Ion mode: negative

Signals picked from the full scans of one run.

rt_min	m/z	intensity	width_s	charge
3.90	755.203	3.9e2	4	1
3.91	1233.266	1.0e2	2	-
3.92	711.109	1.4e2	3	-
3.92	478.047	2.4e3	2	-
3.92	479.055	1.9e3	3	-
3.92	873.155	6.4e2	3	1
3.92	509.049	3.3e2	4	1
3.92	493.054	3.0e2	4	1
3.92	480.065	2.8e2	4	-
3.92	955.127	2.3e2	3	1
3.92	575.974	2.2e2	4	1
3.92	1008.042	2.1e2	3	-
3.92	862.165	1.3e2	3	1
3.92	977.122	1.1e2	3	-
3.92	557.016	9.6e1	3	-
3.92	953.120	9.0e1	3	-
3.92	525.048	8.9e1	4	-
3.92	433.201	8.5e1	4	-
3.92	879.177	8.3e1	4	-
3.92	877.170	7.9e1	4	-
3.92	993.092	7.6e1	3	-
3.93	575.978	2.1e2	4	1
3.93	482.066	9.3e1	3	-
3.94	481.056	3.5e2	5	-
3.95	506.117	1.6e2	3	-
3.96	389.120	6.0e2	3	1
3.96	1029.250	1.2e2	4	-
3.97	551.173	4.2e2	3	1
3.97	341.100	1.6e2	3	-
3.97	193.049	1.5e2	5	-
3.97	484.028	2.0e2	3	1
3.97	474.000	7.7e1	4	-
3.98	609.139	8.1e2	4	1
3.98	205.045	8.1e2	3	-
3.98	386.112	7.7e2	3	1
3.98	223.057	6.8e2	3	-
3.98	824.142	4.1e2	2	1
3.98	247.058	3.0e2	3	1
3.98	190.024	1.7e2	4	-
3.98	164.045	1.4e2	3	-
3.98	224.064	1.1e2	3	-
3.98	769.210	8.9e1	4	1
3.99	755.194	4.2e3	3	1
3.99	853.170	1.2e2	2	-
3.99	206.053	1.1e2	3	-
3.99	325.093	1.0e2	4	-
3.99	855.145	8.0e1	3	-
4.00	519.182	2.5e2	3	1
4.00	681.233	1.9e2	3	1
4.00	357.134	7.6e1	3	-
4.01	667.183	2.0e2	4	1
4.03	431.186	4.5e2	3	-
4.03	433.204	3.1e2	3	1
4.03	389.121	4.3e2	3	-
4.03	193.047	2.5e2	3	-
4.04	369.078	7.8e2	3	-
4.04	370.088	1.6e2	4	-
4.04	650.091	9.8e1	3	-
4.05	195.063	1.0e2	4	-
4.07	785.207	1.4e2	4	-
4.13	533.159	2.2e2	3	-
4.14	593.142	3.5e2	3	1
4.14	267.084	8.4e1	3	-
4.17	369.080	3.3e2	3	1
4.17	460.127	2.0e2	4	-
4.17	352.100	1.2e2	3	-
4.18	130.084	1.3e2	4	-
4.18	172.095	9.3e1	4	-
4.19	402.084	5.4e2	3	1
4.20	209.044	1.0e2	4	-
4.21	769.200	1.0e2	3	1
4.25	389.119	2.0e2	7	-
4.26	593.140	2.9e3	5	1
4.26	404.085	4.4e2	5	1
4.27	402.072	2.6e3	2	-
4.27	403.090	6.6e2	3	-
4.27	322.090	4.1e2	3	1
4.27	262.070	8.4e1	4	-
4.28	915.272	1.1e2	5	1
4.29	235.116	1.4e2	5	-
4.29	697.146	9.1e1	3	-
4.32	581.181	8.6e1	3	1
4.34	623.156	3.7e2	3	1
4.36	943.338	8.6e1	5	-
4.36	739.201	1.4e2	5	-
4.37	753.216	5.2e2	4	1
4.37	591.169	1.1e2	4	1
4.38	441.282	8.5e1	3	-
4.39	475.166	1.6e2	3	1
4.41	402.084	7.6e2	3	1
4.44	419.132	9.5e1	4	-
4.44	359.147	7.9e1	4	-
4.46	813.311	2.2e2	3	1
4.47	797.320	4.2e2	3	1
4.47	617.256	1.4e2	3	-
4.49	1276.402	9.6e1	3	-
4.51	955.131	3.6e2	3	1
4.51	1008.043	3.5e2	3	1
4.51	509.050	3.0e2	4	-
4.51	575.977	2.2e2	5	1
